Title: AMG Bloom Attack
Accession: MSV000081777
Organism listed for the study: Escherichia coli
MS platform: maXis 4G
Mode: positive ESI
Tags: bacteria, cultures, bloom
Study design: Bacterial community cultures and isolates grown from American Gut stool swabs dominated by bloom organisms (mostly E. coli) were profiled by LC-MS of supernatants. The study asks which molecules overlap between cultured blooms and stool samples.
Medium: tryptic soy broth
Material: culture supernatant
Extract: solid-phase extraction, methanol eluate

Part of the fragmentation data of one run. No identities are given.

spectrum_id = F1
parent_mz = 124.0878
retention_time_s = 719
Ion m/z    Relative
100.0065   4
106.0722   7
107.0775   4
115.9638   4
116.9726   6
124.0882   100

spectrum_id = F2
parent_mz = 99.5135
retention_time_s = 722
Ion m/z    Relative
78.9980    10
87.0033    21
88.0060    34
92.9472    5
96.0106    10
96.9295    4
97.0099    100
98.0069    28

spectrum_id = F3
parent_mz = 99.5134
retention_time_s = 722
Ion m/z    Relative
87.0059    3
87.8704    8
88.0048    27
91.9628    4
97.0106    100
97.0490    5
98.0082    5

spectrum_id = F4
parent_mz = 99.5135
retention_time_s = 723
Ion m/z    Relative
77.9986    4
78.9986    6
88.0037    32
96.0080    10
97.0115    100
98.0078    12

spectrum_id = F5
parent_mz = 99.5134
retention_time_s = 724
Ion m/z    Relative
74.9335    3
88.0059    29
89.0025    6
92.9478    3
95.9529    4
97.0103    100
98.0102    4

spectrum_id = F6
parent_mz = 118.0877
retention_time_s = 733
Ion m/z    Relative
76.9338    21
94.9418    6
96.9952    6
103.9422   7
118.0891   100

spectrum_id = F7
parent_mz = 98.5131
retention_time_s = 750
Ion m/z    Relative
87.0041    100
88.0073    13
93.1082    11
95.0186    12
96.0102    88

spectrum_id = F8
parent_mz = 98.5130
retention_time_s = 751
Ion m/z    Relative
81.9778    4
87.0047    80
87.0703    3
87.0872    12
90.8718    10
96.0112    100
97.0097    8

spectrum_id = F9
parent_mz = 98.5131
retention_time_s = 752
Ion m/z    Relative
78.0003    11
86.9804    7
87.0050    100
95.0123    6
96.0106    72
97.0089    8

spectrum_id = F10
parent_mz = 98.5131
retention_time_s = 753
Ion m/z    Relative
86.0095    4
87.0051    74
90.9509    11
95.0148    4
96.0096    100

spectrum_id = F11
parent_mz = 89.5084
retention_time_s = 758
Ion m/z    Relative
77.9981    11
86.0067    3
87.0057    100

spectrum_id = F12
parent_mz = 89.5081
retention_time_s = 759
Ion m/z    Relative
82.9970    3
86.0081    9
87.0049    100
87.1133    2
88.0023    3

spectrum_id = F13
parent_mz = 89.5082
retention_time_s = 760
Ion m/z    Relative
82.9975    5
84.0017    4
86.0062    7
87.0043    100

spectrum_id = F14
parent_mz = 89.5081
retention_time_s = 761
Ion m/z    Relative
77.9988    7
86.0090    5
87.0049    100
87.0550    3
